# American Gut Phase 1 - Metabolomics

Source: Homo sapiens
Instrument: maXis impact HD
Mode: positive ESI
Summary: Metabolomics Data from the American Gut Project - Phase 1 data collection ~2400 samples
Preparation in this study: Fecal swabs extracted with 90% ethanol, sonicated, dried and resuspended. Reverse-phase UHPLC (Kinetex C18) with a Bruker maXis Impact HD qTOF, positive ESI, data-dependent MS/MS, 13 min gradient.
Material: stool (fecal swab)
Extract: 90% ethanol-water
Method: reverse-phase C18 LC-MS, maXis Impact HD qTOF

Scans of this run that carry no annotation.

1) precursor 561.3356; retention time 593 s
#mass/charge, int
561.3285, 100
559.5225, 16
559.4711, 7
559.3843, 81
558.5233, 5
515.3356, 8
310.3094, 10
299.3132, 5
282.2859, 5
281.2970, 6
214.1465, 5
125.0896, 5
124.0875, 26
98.9834, 5

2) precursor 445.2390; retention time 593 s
#mass/charge, int
445.2453, 100
443.3311, 28
443.2992, 22
443.2479, 6
431.1065, 4
400.2391, 4
399.2411, 5
341.1670, 8
268.0822, 5
267.2706, 4
149.0436, 5
118.0928, 7

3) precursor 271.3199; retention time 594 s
#mass/charge, int
255.0764, 44
253.1049, 58
228.1728, 69
207.1117, 77
146.0726, 67
141.1648, 65
127.0257, 100
124.0827, 54
99.1153, 58

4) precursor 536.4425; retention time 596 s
#mass/charge, int
536.4399, 98
521.5170, 23
520.5099, 80
502.5084, 18
444.3757, 18
300.3130, 16
284.2909, 17
282.2788, 59
267.2101, 15
264.2671, 100
189.1662, 15
145.1028, 23
123.1182, 19
119.0857, 17

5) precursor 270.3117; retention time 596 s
#mass/charge, int
270.3138, 100
243.1271, 6
234.0853, 4
85.1005, 5

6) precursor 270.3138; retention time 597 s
#mass/charge, int
270.3157, 100
191.0989, 7

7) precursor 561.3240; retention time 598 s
#mass/charge, int
561.3315, 95
559.5153, 24
559.3799, 100
537.3824, 8
516.3176, 8
515.3126, 16
457.2840, 5
391.1156, 5
369.0624, 5
310.3130, 14
282.2779, 15
191.1576, 8
124.0884, 39
98.9846, 5

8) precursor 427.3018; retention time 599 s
#mass/charge, int
427.3005, 100
425.4561, 5
371.1685, 6
362.2618, 11
320.2999, 7
299.2959, 9
175.1321, 7
171.1096, 6
165.0878, 7
163.1084, 10
125.0182, 6

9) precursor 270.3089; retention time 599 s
#mass/charge, int
254.1659, 44
251.9093, 42
213.1145, 46
199.0914, 65
161.1403, 79
125.0233, 73
120.0836, 58
85.1008, 100

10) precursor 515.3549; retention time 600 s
#mass/charge, int
515.3572, 100
513.3777, 4
512.5055, 3
489.8143, 3
479.3279, 4
469.3026, 3
347.1738, 6
344.8315, 5
284.2711, 3
256.2647, 3
228.2323, 4
223.1620, 3
198.1232, 5

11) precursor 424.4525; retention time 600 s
#mass/charge, int
424.4554, 100
422.2782, 6
422.2538, 6
422.2145, 8
377.3224, 7
223.1134, 8
200.2006, 8
199.1426, 5
172.1406, 5
166.1113, 8
133.9920, 8
116.9022, 4
101.0954, 7
87.0450, 8

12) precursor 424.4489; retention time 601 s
#mass/charge, int
424.4543, 100
422.1229, 10
407.3066, 5
376.2401, 6
250.2990, 8
223.1204, 11
200.1974, 7
195.1232, 5
162.1307, 8
133.0834, 7
87.0425, 11

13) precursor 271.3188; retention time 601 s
#mass/charge, int
271.3201, 100
130.0673, 19
99.1152, 30
85.0997, 23

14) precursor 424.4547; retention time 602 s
#mass/charge, int
424.4525, 100
420.6723, 4
418.1989, 3
405.3340, 3
379.3125, 3
377.3291, 2
363.0009, 2
293.0605, 2
282.0445, 3
207.2085, 2
200.1967, 3
172.1710, 5
89.0571, 3
87.0449, 10

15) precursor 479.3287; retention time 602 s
#mass/charge, int
479.3232, 100
477.0166, 6
435.3611, 8
395.1019, 7
311.1415, 4
256.2654, 7
202.1648, 4
149.1338, 4
133.1048, 4
124.9374, 10
117.0873, 4
116.9911, 8
98.9821, 59
81.0664, 5

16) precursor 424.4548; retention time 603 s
#mass/charge, int
424.4502, 100
422.3541, 4
422.2358, 7
406.2205, 4
387.2415, 6
355.4144, 5
333.2452, 5
310.3185, 6
297.2577, 6
195.1259, 5
133.9733, 6
133.1039, 6
89.0583, 8
87.9736, 7

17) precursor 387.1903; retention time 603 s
#mass/charge, int
385.2879, 49
385.2553, 69
385.1818, 28
384.3664, 15
371.2119, 16
342.1964, 17
341.1929, 100
338.8559, 24
283.1458, 14
221.0994, 20
206.1146, 36

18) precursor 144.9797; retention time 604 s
#mass/charge, int
144.9799, 42
132.9595, 7
131.9636, 27
123.9609, 4
121.9660, 100

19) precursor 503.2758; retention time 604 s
#mass/charge, int
503.2827, 100
501.3536, 12
501.2961, 4
468.4150, 3
457.2831, 4
457.2376, 3
357.2020, 3
204.9861, 3
198.0903, 4
117.0833, 6
111.0742, 5
98.9831, 7
89.0599, 4

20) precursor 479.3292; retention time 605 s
#mass/charge, int
476.3203, 5
437.3677, 8
436.3223, 6
435.3559, 7
329.1473, 5
311.1356, 12
268.1724, 4
268.1444, 5
195.1148, 7
163.1442, 5
127.0387, 5
116.9954, 9
98.9832, 100
80.9717, 5

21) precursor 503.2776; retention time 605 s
#mass/charge, int
503.2823, 100
501.4942, 5
501.3817, 4
501.3174, 12
500.9900, 3
500.4772, 4
457.2843, 3
447.2704, 3
415.2223, 4
399.2354, 12
343.0590, 3
315.0026, 5
311.3165, 4
207.0175, 3

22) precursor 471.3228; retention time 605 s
#mass/charge, int
471.3287, 100
468.5259, 6
468.3540, 11
468.2753, 5
426.2587, 6
353.2305, 6

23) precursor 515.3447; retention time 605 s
#mass/charge, int
513.4965, 53
513.3311, 87
512.4828, 62
479.3320, 60
473.2699, 58
470.3105, 53
469.3179, 78
351.4276, 64
336.8067, 100
336.1754, 53
305.1090, 51
290.7984, 93
183.0971, 67
98.9768, 62

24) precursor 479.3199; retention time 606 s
#mass/charge, int
479.3228, 100
451.9889, 7
436.3860, 5
431.9816, 6
411.3638, 5
387.2329, 6
381.3226, 6
326.1558, 4
311.1064, 5
268.1819, 7
267.1717, 25
124.9365, 8
116.9934, 5
98.9835, 73

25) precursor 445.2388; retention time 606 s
#mass/charge, int
445.2396, 100
443.3312, 22
407.1100, 6
401.7340, 6
399.2379, 7
348.1212, 4
301.0637, 5
279.1552, 5
266.2545, 5
205.1033, 6
189.0869, 5
157.1195, 5
107.0347, 5

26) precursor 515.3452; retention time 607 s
#mass/charge, int
513.5065, 100
513.3315, 74
513.1786, 74
512.4946, 74
482.2625, 100
473.2715, 93
469.3116, 67
427.2705, 59
423.2289, 81
381.7830, 74
147.0802, 85
84.0438, 96

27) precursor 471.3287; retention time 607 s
#mass/charge, int
471.3315, 100
469.3736, 16
469.2984, 7
469.2274, 10
468.5494, 9
468.3483, 3
346.2922, 7
344.0959, 4
279.1012, 4
249.1274, 6
205.1060, 5
168.0804, 5
127.1136, 5

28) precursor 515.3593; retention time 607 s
#mass/charge, int
515.3541, 100
513.5137, 4
513.4048, 4
512.5066, 5
512.3876, 5
458.3661, 6
450.9991, 6
407.4046, 3
351.2108, 5
327.2033, 6
297.0858, 4
284.2655, 3
163.1479, 5
121.0997, 3

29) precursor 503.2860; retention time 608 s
#mass/charge, int
503.2833, 100
501.3731, 5
501.3322, 3
499.3898, 5
479.4976, 4
464.9854, 4
458.2834, 7
457.3118, 6
457.2717, 13
443.0559, 4
312.1459, 4
242.0296, 4
199.1358, 4
135.1213, 6

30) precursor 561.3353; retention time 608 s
#mass/charge, int
559.5182, 26
559.3796, 100
515.3182, 11
474.4050, 7
458.3013, 6
416.2431, 6
394.1792, 6
331.8514, 10
310.3095, 18
309.3314, 6
273.7627, 7
251.1194, 7
166.0583, 7
124.0869, 26

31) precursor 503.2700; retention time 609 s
#mass/charge, int
501.3413, 100
488.7990, 70
463.3896, 64
457.2652, 87
450.4270, 66
415.2280, 55
400.2416, 79
399.2246, 77
397.2609, 53
338.0355, 47
267.1804, 70
236.0590, 60
98.9850, 60
89.0591, 66

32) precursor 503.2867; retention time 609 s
#mass/charge, int
503.2812, 100
501.3853, 9
500.3682, 4
458.2798, 3
457.2801, 9
371.3457, 5
369.1826, 4
357.1923, 4
341.1949, 4
295.1082, 5
283.0476, 3
205.1912, 4
154.0626, 3
87.0433, 4

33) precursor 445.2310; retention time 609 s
#mass/charge, int
443.4615, 14
443.3369, 43
443.2961, 100
399.2266, 28
359.1645, 19
341.1944, 10
295.0748, 9
256.0911, 13
191.1173, 13
164.0533, 16
121.0620, 15
80.9501, 15

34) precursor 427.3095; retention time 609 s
#mass/charge, int
425.4576, 77
361.2408, 65
345.2853, 90
145.1001, 71
87.0422, 100
85.0975, 94

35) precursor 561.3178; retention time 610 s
#mass/charge, int
561.3247, 100
559.5205, 26
559.3793, 76
536.8580, 4
516.3174, 7
515.3200, 13
469.3066, 3
411.2442, 3
310.2921, 5
282.2802, 4
161.1236, 4
124.0877, 13
117.0910, 5
98.9822, 3

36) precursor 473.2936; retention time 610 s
#mass/charge, int
471.3330, 100
471.2778, 10
435.3660, 12
426.3308, 4
302.9578, 5
182.0896, 4
98.9831, 11

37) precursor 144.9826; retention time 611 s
#mass/charge, int
144.9806, 52
131.9598, 43
122.9739, 4
121.9657, 100

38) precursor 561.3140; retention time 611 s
#mass/charge, int
559.5068, 27
559.3787, 100
516.3381, 5
515.3105, 8
432.3645, 6
357.1956, 5
356.0038, 7
295.1926, 6
260.9962, 6
192.1171, 6
180.1303, 5
125.0807, 6
124.0852, 27
87.0420, 9

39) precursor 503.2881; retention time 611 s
#mass/charge, int
503.2841, 100
501.7799, 6
501.3289, 15
500.3541, 5
500.2510, 5
483.3932, 5
459.2780, 5
458.2887, 6
457.2808, 5
457.1772, 11
437.0310, 4
420.0463, 5
399.2061, 4
125.1300, 5

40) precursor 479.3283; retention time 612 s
#mass/charge, int
479.3257, 100
477.4189, 3
476.2792, 7
465.3669, 3
459.2761, 5
437.3601, 3
312.9976, 5
312.1466, 4
311.1388, 7
308.2989, 3
268.1781, 9
209.0659, 3
124.9363, 6
98.9842, 27

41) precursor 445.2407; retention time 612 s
#mass/charge, int
445.2376, 100
443.3005, 23
415.2225, 5
403.8678, 4
399.2350, 23
353.2348, 3
349.7169, 4
342.2057, 4
341.1893, 4
249.2205, 5
220.9799, 4

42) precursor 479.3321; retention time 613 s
#mass/charge, int
477.7834, 12
476.2920, 16
472.1007, 13
436.3683, 15
435.3626, 23
430.9697, 13
419.2442, 10
311.1374, 13
274.1623, 13
267.1638, 25
253.0683, 11
229.8467, 12
116.9941, 20
98.9840, 100

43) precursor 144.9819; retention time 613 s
#mass/charge, int
144.9795, 50
133.9593, 8
131.9622, 25
123.9456, 8
122.9644, 6
121.9655, 100

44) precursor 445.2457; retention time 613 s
#mass/charge, int
445.2437, 100
443.2966, 19
443.2316, 7
441.3519, 3
413.2758, 4
399.2454, 20
379.1779, 3
316.0637, 5
283.1532, 5

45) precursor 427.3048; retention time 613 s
#mass/charge, int
427.3036, 100
425.4929, 6
425.4547, 6
404.9967, 4
387.9845, 4
345.0372, 4
336.3270, 7
327.2199, 6
302.9834, 5
294.6782, 8
280.2386, 4
90.9740, 5
84.0410, 6

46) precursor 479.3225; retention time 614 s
#mass/charge, int
479.3233, 100
435.3679, 5
312.1409, 3
311.1245, 4
309.0578, 4
267.1751, 5
203.1378, 5
198.0885, 3
179.1349, 3
149.1316, 3
142.9436, 3
124.9390, 6
116.9984, 6
98.9837, 49

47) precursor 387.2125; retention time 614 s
#mass/charge, int
385.2518, 100
369.2078, 35
367.2428, 25
343.1843, 25
341.1394, 31
318.9857, 20
283.1462, 40
182.1101, 30
165.1247, 49
93.0318, 40

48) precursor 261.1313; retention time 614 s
#mass/charge, int
261.1327, 100
245.1507, 8
200.1694, 6
128.0617, 7
124.1132, 6
90.9758, 7

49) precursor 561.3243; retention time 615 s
#mass/charge, int
561.3224, 86
559.5223, 15
559.3801, 100
558.3786, 6
516.3311, 10
515.3257, 7
513.3788, 6
411.2700, 4
310.3073, 10
299.3002, 4
282.2822, 13
281.2942, 4
265.1402, 4
124.0866, 9

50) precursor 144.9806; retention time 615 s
#mass/charge, int
144.9813, 24
131.9610, 22
121.9662, 100
87.0335, 4

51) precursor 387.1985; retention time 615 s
#mass/charge, int
387.1987, 100
385.3102, 7
385.2538, 34
341.1997, 15
283.2694, 3
270.3290, 5
267.2067, 6
218.9150, 3
183.0665, 4
109.1019, 6

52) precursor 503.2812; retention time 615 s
#mass/charge, int
503.2841, 100
501.3746, 12
501.3268, 13
458.2816, 8
457.2898, 5
437.1855, 4
403.8406, 4
400.2401, 4
399.2395, 4
341.1806, 4

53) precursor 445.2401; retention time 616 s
#mass/charge, int
445.2429, 100
443.3051, 21
443.2581, 9
443.2235, 4
442.2536, 4
400.2391, 4
399.2494, 5
387.2213, 4
344.2198, 6
341.1913, 3
318.1065, 3
282.1783, 6
215.0717, 3
191.1805, 4

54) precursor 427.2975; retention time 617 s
#mass/charge, int
424.4794, 48
401.1561, 58
385.2067, 100
247.2084, 85
175.0242, 76
134.9738, 73

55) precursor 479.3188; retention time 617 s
#mass/charge, int
477.2245, 10
476.4464, 12
465.3889, 9
436.9843, 9
431.3600, 11
329.1426, 13
312.2957, 16
311.1384, 40
178.1133, 13
124.9361, 24
116.9899, 9
98.9833, 100
97.0980, 15
87.0456, 13

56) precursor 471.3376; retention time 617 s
#mass/charge, int
469.3805, 64
469.1888, 68
468.2767, 100
432.9710, 68
409.2392, 38
398.2532, 57
397.1808, 45
343.2301, 43
325.2373, 43
305.0183, 47
246.2457, 40
231.2079, 51
133.0862, 49
99.0780, 81

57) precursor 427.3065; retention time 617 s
#mass/charge, int
427.3042, 100
425.4977, 4
425.3212, 4
410.2406, 5
233.0739, 8
191.1833, 6
190.9095, 5
183.0553, 6
90.9787, 9

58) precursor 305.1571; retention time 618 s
#mass/charge, int
305.1569, 100
303.1415, 12
244.1134, 9
212.2410, 9

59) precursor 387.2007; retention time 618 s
#mass/charge, int
387.1977, 100
385.2621, 19
385.2202, 5
385.1818, 7
342.1987, 18
341.1923, 4
319.2870, 7
216.9223, 6
86.0979, 5

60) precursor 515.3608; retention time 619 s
#mass/charge, int
515.3554, 100
513.3431, 12
512.5067, 4
499.0124, 4
478.0201, 4
471.9210, 5
469.3027, 4
454.3150, 6
348.1724, 4
302.1101, 8
284.2602, 3
278.9071, 3
256.2560, 4
208.9682, 4

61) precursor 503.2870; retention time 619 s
#mass/charge, int
503.2837, 100
501.3669, 6
501.3089, 10
501.1945, 4
500.3568, 4
489.8488, 5
461.0196, 6
457.2754, 8
435.2365, 6
333.2066, 4
270.9171, 10
203.0676, 4
177.0885, 4
168.0753, 5

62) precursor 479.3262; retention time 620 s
#mass/charge, int
479.3199, 100
476.2709, 3
413.1812, 3
391.1403, 3
371.0246, 3
341.9989, 4
311.1340, 7
268.1743, 3
159.0938, 3
143.0478, 5
142.9457, 3
116.9915, 3
98.9839, 9
98.9586, 5

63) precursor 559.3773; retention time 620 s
#mass/charge, int
559.3783, 100
557.4807, 13
557.3845, 5
556.3823, 5
536.3770, 6
528.3830, 6
516.3258, 8
515.3209, 12
457.2816, 19
389.1830, 5
149.1356, 4
140.0421, 4
124.0876, 15
100.0768, 4

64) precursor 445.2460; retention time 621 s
#mass/charge, int
445.2434, 100
443.3353, 12
443.2944, 13
443.0158, 6
442.4445, 4
401.1316, 3
399.2333, 8
306.9485, 3
280.9273, 3
241.2327, 4
190.1263, 3
107.9690, 5
98.9841, 5
90.9726, 5

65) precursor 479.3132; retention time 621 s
#mass/charge, int
436.3747, 41
435.3519, 43
363.1853, 39
312.0678, 36
311.1400, 100
310.8958, 41
299.2007, 37
267.1690, 61
242.2000, 37
227.2316, 40
199.1038, 34
145.1842, 39
124.9304, 33
98.9873, 49

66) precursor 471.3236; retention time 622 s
#mass/charge, int
469.3885, 36
469.2482, 100
427.2826, 48
408.2513, 40
397.3041, 62
336.7780, 50
326.1809, 44
318.8051, 40
311.1179, 44
233.1518, 44
221.1351, 46
136.1153, 40
106.9635, 52

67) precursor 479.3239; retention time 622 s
#mass/charge, int
479.3262, 100
477.3086, 10
476.7967, 7
476.2927, 9
436.3661, 15
311.1187, 6
268.1786, 7
251.1963, 7
145.0844, 6
124.9385, 13
116.9909, 8
98.9777, 6
87.0405, 6
80.9495, 6

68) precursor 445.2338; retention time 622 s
#mass/charge, int
443.3347, 100
427.3278, 15
402.2141, 21
399.2278, 34
367.2831, 13
362.9745, 18
283.1469, 15
263.0901, 11
243.0428, 13
203.0333, 19
99.0750, 13

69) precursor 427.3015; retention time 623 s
#mass/charge, int
427.3026, 100
425.3804, 7
425.2853, 12
425.2044, 4
424.4500, 5
373.0522, 5
354.3401, 7
273.0880, 9
272.9743, 5
141.0525, 5
90.9777, 7
85.0340, 9
80.9460, 6

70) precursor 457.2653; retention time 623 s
#mass/charge, int
455.3416, 64
454.3956, 47
454.3546, 40
418.9940, 43
417.2161, 45
415.0256, 45
411.2909, 77
402.2238, 36
400.2719, 30
261.1380, 36
179.1023, 100
174.9753, 45
133.0857, 42

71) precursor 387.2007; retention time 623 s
#mass/charge, int
387.2012, 100
385.2888, 5
385.2545, 11
371.2300, 7
341.1918, 7
341.1254, 5
283.1518, 3

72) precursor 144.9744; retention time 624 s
#mass/charge, int
131.9624, 17
121.9656, 100
121.1578, 3

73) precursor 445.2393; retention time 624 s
#mass/charge, int
445.2390, 100
443.3380, 13
443.2987, 17
443.1230, 4
442.3360, 4
429.0853, 5
417.1821, 4
399.2392, 11
341.1914, 4
303.1232, 5
297.1959, 6
220.9776, 3
187.0466, 5
139.0761, 5

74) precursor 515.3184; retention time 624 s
#mass/charge, int
513.5188, 54
513.3802, 100
512.5084, 52
512.4485, 58
469.3282, 87
457.3372, 38
451.2392, 33
428.7855, 54
298.2560, 71
257.2636, 42
226.9536, 33
139.1124, 73

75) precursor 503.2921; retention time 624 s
#mass/charge, int
501.3466, 55
457.2718, 100
411.2758, 12
399.2388, 21
204.9820, 18
189.0164, 23
134.0913, 22
132.1036, 17
90.9781, 20

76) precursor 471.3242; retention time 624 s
#mass/charge, int
469.4798, 47
469.2045, 100
468.1752, 58
453.9951, 55
406.1139, 51
386.9896, 42
355.8264, 40
318.7946, 36
303.9035, 36
277.1443, 53
276.9767, 45
273.2564, 56
171.1381, 40
163.9906, 45

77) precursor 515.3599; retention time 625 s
#mass/charge, int
513.3923, 89
513.3396, 100
512.9600, 38
512.4631, 53
489.8210, 44
488.7686, 56
483.3661, 49
469.3515, 49
469.3223, 49
457.2410, 36
280.2989, 49
272.2618, 49
124.9406, 67
80.9459, 56

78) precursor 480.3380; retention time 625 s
#mass/charge, int
478.2811, 26
435.6711, 30
426.8221, 31
420.2381, 27
335.2067, 43
311.1351, 24
311.1099, 31
271.1100, 27
250.1776, 46
193.0726, 40
142.9493, 44
124.9374, 100
109.0999, 40

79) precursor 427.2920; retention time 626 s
#mass/charge, int
425.4445, 72
425.3268, 41
425.2717, 72
425.1958, 56
386.0113, 41
381.3117, 54
369.9329, 44
323.1472, 56
319.9057, 100
266.2113, 85
219.0610, 51
161.0176, 72
90.9754, 85

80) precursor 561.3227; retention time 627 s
#mass/charge, int
561.3240, 69
559.5176, 36
559.4493, 4
559.3809, 100
559.3048, 5
558.3792, 5
537.0016, 4
515.3271, 7
495.2935, 4
485.2613, 3
469.2389, 5
457.2765, 4
282.2643, 3
265.2533, 3

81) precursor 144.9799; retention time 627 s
#mass/charge, int
144.9806, 23
133.9624, 3
131.9633, 21
121.9655, 100

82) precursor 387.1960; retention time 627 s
#mass/charge, int
387.2005, 100
385.2734, 15
371.2324, 4
344.2318, 3
342.1955, 6
341.1929, 11
339.3453, 4
321.1437, 5
318.1361, 5
283.2612, 5
283.1459, 9
257.1775, 6

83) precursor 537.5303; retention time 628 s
#mass/charge, int
537.5379, 79
535.3340, 7
479.3223, 15
444.3670, 8
311.3042, 9
300.3016, 10
299.3096, 24
296.8115, 8
283.2841, 22
282.2787, 100
281.2959, 15
183.1216, 9
169.1061, 8
85.1010, 9

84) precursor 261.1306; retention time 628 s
#mass/charge, int
261.1293, 100
258.1323, 6
156.1490, 5
139.0694, 10
90.9758, 4

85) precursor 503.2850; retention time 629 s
#mass/charge, int
503.2807, 100
501.3804, 7
501.3342, 11
497.2411, 5
459.2782, 7
457.2717, 9
437.1892, 4
415.2225, 4
400.2363, 4
399.2299, 5
202.1708, 5
131.0813, 5
89.0619, 8
87.0532, 3

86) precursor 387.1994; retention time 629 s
#mass/charge, int
387.1962, 100
385.3459, 4
385.3053, 9
385.2523, 44
385.1993, 5
342.1856, 11
341.1885, 10
302.8202, 3
295.1656, 6
260.9844, 5
235.7838, 7
233.0148, 5
204.9901, 6
198.0116, 6

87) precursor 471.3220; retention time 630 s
#mass/charge, int
469.3086, 41
467.7394, 41
461.2681, 100
428.0117, 41
425.1505, 35
419.1590, 51
258.8889, 45
175.0314, 43

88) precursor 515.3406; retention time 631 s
#mass/charge, int
513.4979, 100
513.4532, 65
513.3249, 39
501.2326, 30
479.3193, 49
469.3055, 77
457.3350, 35
424.9621, 39
310.9484, 28
284.8423, 54
266.2834, 40
161.1442, 68
151.0884, 42
133.0871, 40
